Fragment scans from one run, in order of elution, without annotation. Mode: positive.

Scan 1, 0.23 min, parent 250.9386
101.0093  42
103.0065  13
113.0094  19
119.0192  89
120.0204  14
121.0176  15
129.0032  69
130.0075  11
131.0188  49
132.0204  11
133.0167  15
137.0301  33
143.0198  52
147.0134  100
148.0140  17
149.0146  26
149.0301  21
155.0191  17
161.0299  55
162.0322  11
171.0161  11
173.0296  33

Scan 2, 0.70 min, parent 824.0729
203.0530  100
204.0564  17
365.1078  3
622.0273  3
644.0103  47
645.0164  11

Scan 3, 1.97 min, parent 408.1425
138.0659  4
140.0700  3
144.0388  8
149.0837  4
166.0449  9
175.0489  7
194.0810  9
195.0880  22
196.0883  5
204.0615  13
210.0734  4
211.1451  3
217.0697  100
223.0650  4
232.0720  53
235.0798  31
241.0766  56
251.0424  4
269.0555  8
273.0505  6
287.0640  7
320.1060  24

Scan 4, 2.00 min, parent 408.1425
144.0386  8
153.0445  4
166.0447  7
175.0499  9
181.0585  3
194.0824  4
195.0876  14
204.0600  9
211.1413  3
214.0606  5
217.0707  100
218.0709  7
223.0669  7
232.0737  41
235.0809  24
241.0785  49
251.0513  3
269.0580  7
287.0667  8
320.1073  14

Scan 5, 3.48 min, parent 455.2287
139.0390  100
140.0429  5
151.0394  9
153.0188  14
239.0883  82
240.0948  7
289.0732  4

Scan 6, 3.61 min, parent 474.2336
115.0381  9
123.0466  4
123.1170  16
133.0859  4
139.0387  100
140.0423  10
151.0442  4
159.0653  7
167.0347  13
193.0474  10
203.0575  14
205.0465  4
216.1236  25
217.1271  5
220.0875  4
260.1127  47
261.1190  8
289.0752  5
474.2376  13

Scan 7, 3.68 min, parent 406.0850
98.9741  4
111.0075  4
124.9948  3
129.0188  17
139.0035  7
143.0044  4
153.0298  3
158.9936  3
182.9950  3
185.0827  8
201.0066  6
203.0255  4
211.1478  5
219.0186  9
237.0289  24
255.0422  4
261.0300  5
303.0511  100
304.0536  17
377.0203  16
395.0291  11
396.0328  6

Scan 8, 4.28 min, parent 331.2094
84.0809  4
102.0941  6
123.1154  7
143.0932  7
145.0482  8
159.0681  6
202.1071  10
216.1221  10
331.2094  100

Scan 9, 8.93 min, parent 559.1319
223.0616  6
224.0648  5
225.0596  8
227.0414  5
285.0120  5
301.0576  12
357.0678  10
559.1350  100

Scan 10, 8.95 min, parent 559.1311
223.0638  8
224.0685  4
225.0514  6
285.0156  5
299.0598  7
300.0611  5
301.0622  5
356.0767  4
357.0699  6
358.0676  4
559.1318  100

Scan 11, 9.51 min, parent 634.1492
223.0647  8
225.0546  5
285.0035  2
286.0096  4
287.0060  4
300.0639  4
301.0591  6
355.0695  3
356.0723  11
357.0673  12
358.0699  6
359.0678  3
373.0974  3
374.1002  3
634.1500  100

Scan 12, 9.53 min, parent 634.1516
223.0644  7
224.0645  6
287.0058  6
357.0634  16
358.0706  11
373.0980  6
634.1514  100

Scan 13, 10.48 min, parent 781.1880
223.0645  8
224.0602  3
225.0467  6
285.0100  6
287.0078  3
297.0835  3
299.0607  12
300.0667  5
301.0615  5
355.0697  19
356.0713  14
357.0686  18
358.0710  5
359.0287  8
360.0313  4
361.0254  5
371.1042  5
372.1017  4
373.0994  8
429.0882  4
431.0887  5
781.1880  100

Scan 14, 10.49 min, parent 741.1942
147.0667  8
149.0456  33
167.0556  36
225.0437  23
226.0437  8
239.0949  33
240.0964  8
281.0497  15
285.0061  10
299.0611  100
300.0632  28
301.0581  19
341.0187  8
344.9742  21
355.0692  19
356.0723  9
359.0278  58
360.0274  19
361.0204  8
415.0372  25
416.0388  9
429.0834  12

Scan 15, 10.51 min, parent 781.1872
149.0455  9
167.0600  8
223.0668  7
225.0580  7
227.0457  7
284.8085  8
287.0089  10
299.0605  12
300.0609  14
355.0718  34
356.0712  14
357.0715  20
358.0623  7
359.0322  18
360.0268  7
361.0185  13
371.1013  11
373.1037  9
429.0883  8
431.0931  11
446.1238  6
781.1890  100

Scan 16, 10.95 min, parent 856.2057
167.0518  8
190.9019  24
223.0625  16
225.0515  10
285.0114  16
286.0135  10
299.0647  27
300.0616  18
301.0654  14
355.0702  31
356.0699  42
357.0688  59
358.0673  18
359.0300  15
360.0281  12
361.0302  18
372.1012  21
373.1020  16
374.0887  13
430.0877  9
853.5848  8
856.2062  100

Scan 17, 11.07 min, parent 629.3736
365.0994  2
627.5394  2
629.3746  100

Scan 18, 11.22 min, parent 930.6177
87.0449  3
203.1277  5
417.2472  3
475.2854  4
533.3277  3
591.3677  7
707.4490  3
765.4875  3
928.1363  4
928.6297  3
930.6196  100

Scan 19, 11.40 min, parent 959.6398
200.1196  4
475.2885  4
591.3690  5
649.4174  4
708.4455  5
765.5069  3
823.5494  4
955.6210  5
956.6364  4
957.1566  3
959.6411  100

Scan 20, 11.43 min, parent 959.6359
200.1223  5
417.2451  4
475.2856  5
533.3348  7
707.4686  3
765.4977  3
823.5485  4
955.6353  4
957.1817  6
959.6368  100

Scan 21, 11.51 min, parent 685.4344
683.4370  7
683.5435  5
685.4342  100

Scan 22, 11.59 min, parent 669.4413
651.4413  5
666.7698  100
667.0399  8
667.1040  94
667.4378  64
667.7778  21
669.4390  79

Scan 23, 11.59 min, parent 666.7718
365.1154  5
439.2036  5
452.2911  5
475.2920  5
533.3190  5
591.3799  7
647.4573  5
651.4334  8
666.7700  100

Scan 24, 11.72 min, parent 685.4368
685.4368  100

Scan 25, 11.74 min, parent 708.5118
439.2020  10
440.2079  5
495.2671  65
496.2685  24
497.2735  4
551.3294  96
552.3358  35
553.3373  6
607.3920  100
608.3956  41
609.4006  13
610.4006  2
663.4531  85
664.4589  40
665.4643  9
706.4702  2

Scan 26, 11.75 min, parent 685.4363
685.4363  100

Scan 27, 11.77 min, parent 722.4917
495.2672  11
496.2708  4
551.3291  13
552.3317  4
607.3923  13
608.3957  5
663.4549  10
664.4561  5
685.4365  100
686.4402  27

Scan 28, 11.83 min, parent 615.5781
613.4805  4
615.5786  100

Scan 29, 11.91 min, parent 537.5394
281.2961  17
282.2805  100
283.2839  21
299.3064  23
300.3076  5
537.5386  5

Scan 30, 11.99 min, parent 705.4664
452.2883  8
475.2836  9
495.2672  9
551.3321  10
568.3696  7
607.3965  13
663.4486  13
664.4492  6
686.4387  6
690.1253  12
690.8037  7
705.4625  100

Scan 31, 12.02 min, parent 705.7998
481.3181  6
495.2678  6
591.3655  5
607.3816  9
663.4543  6
690.4593  12
690.7925  6
705.8018  100

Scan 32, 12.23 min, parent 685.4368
685.4351  100

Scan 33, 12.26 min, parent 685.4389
135.0038  4
158.9659  3
683.9267  3
685.4374  100

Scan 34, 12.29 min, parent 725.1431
425.2151  6
510.8336  5
685.4347  100
686.4426  38
687.4402  6
710.4791  5
725.1440  88

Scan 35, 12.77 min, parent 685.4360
683.4454  7
685.4374  100

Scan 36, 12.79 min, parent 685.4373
685.4363  100

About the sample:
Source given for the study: food metagenome
Instrument: maXis
Preparation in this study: Standard global foodomics ethanol extraction; C18 reversed-phase UHPLC; Bruker maXis Impact QTOF, positive polarity LC-MS/MS.
This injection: method: C18 RP-UHPLC, positive mode, Bruker maXis Impact; extract: ethanol extraction; beverage category: kombucha; material: fig kombucha
Data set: GFOP beverage
MassIVE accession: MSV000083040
